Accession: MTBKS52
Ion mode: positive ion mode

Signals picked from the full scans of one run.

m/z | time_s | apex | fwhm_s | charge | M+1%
115.969 | 745 | 2.0e1 | 8 | - | -
424.350 | 745 | 3.0e0 | 4 | - | -
141.003 | 746 | 2.4e1 | 4 | - | -
243.891 | 746 | 2.1e1 | 8 | - | -
556.454 | 746 | 1.1e1 | 3 | - | -
544.353 | 746 | 2.0e0 | 3 | - | -
178.998 | 746 | 8.1e0 | 4 | - | -
125.985 | 746 | 6.3e0 | 4 | - | -
103.961 | 746 | 4.1e0 | 4 | - | -
111.742 | 746 | 2.0e0 | 3 | - | -
101.072 | 747 | 1.0e1 | 7 | - | -
272.900 | 747 | 7.1e0 | 5 | - | -
126.975 | 747 | 6.1e0 | 3 | - | -
296.879 | 747 | 3.0e0 | 6 | - | -
112.219 | 747 | 2.0e0 | 3 | - | -
114.017 | 748 | 6.1e0 | 9 | - | -
639.198 | 748 | 5.1e0 | 3 | - | -
130.970 | 749 | 1.7e1 | 7 | - | -
145.961 | 749 | 1.6e1 | 5 | - | -
112.967 | 749 | 1.4e1 | 4 | - | -
156.998 | 749 | 1.0e1 | 5 | - | -
141.963 | 750 | 3.3e1 | 5 | - | -
143.966 | 750 | 3.7e1 | 7 | - | -
262.880 | 750 | 2.0e0 | 4 | - | -
241.888 | 751 | 1.7e1 | 6 | - | -
137.975 | 751 | 1.2e1 | 3 | - | -
158.006 | 752 | 1.1e1 | 9 | - | -
459.323 | 752 | 2.0e0 | 5 | - | -
127.975 | 752 | 7.1e0 | 4 | - | -
282.219 | 752 | 5.1e0 | 3 | - | -
167.990 | 752 | 4.1e0 | 3 | - | -
109.517 | 752 | 4.1e0 | 5 | - | -
143.054 | 752 | 3.0e0 | 3 | - | -
518.386 | 753 | 4.1e0 | 4 | - | -
102.084 | 753 | 4.1e0 | 2 | - | -
417.764 | 753 | 2.0e0 | 4 | - | -
473.245 | 753 | 2.0e0 | 6 | - | -
178.999 | 753 | 9.7e0 | 4 | - | -
213.889 | 753 | 4.1e0 | 4 | - | -
113.969 | 754 | 3.1e1 | 8 | - | -
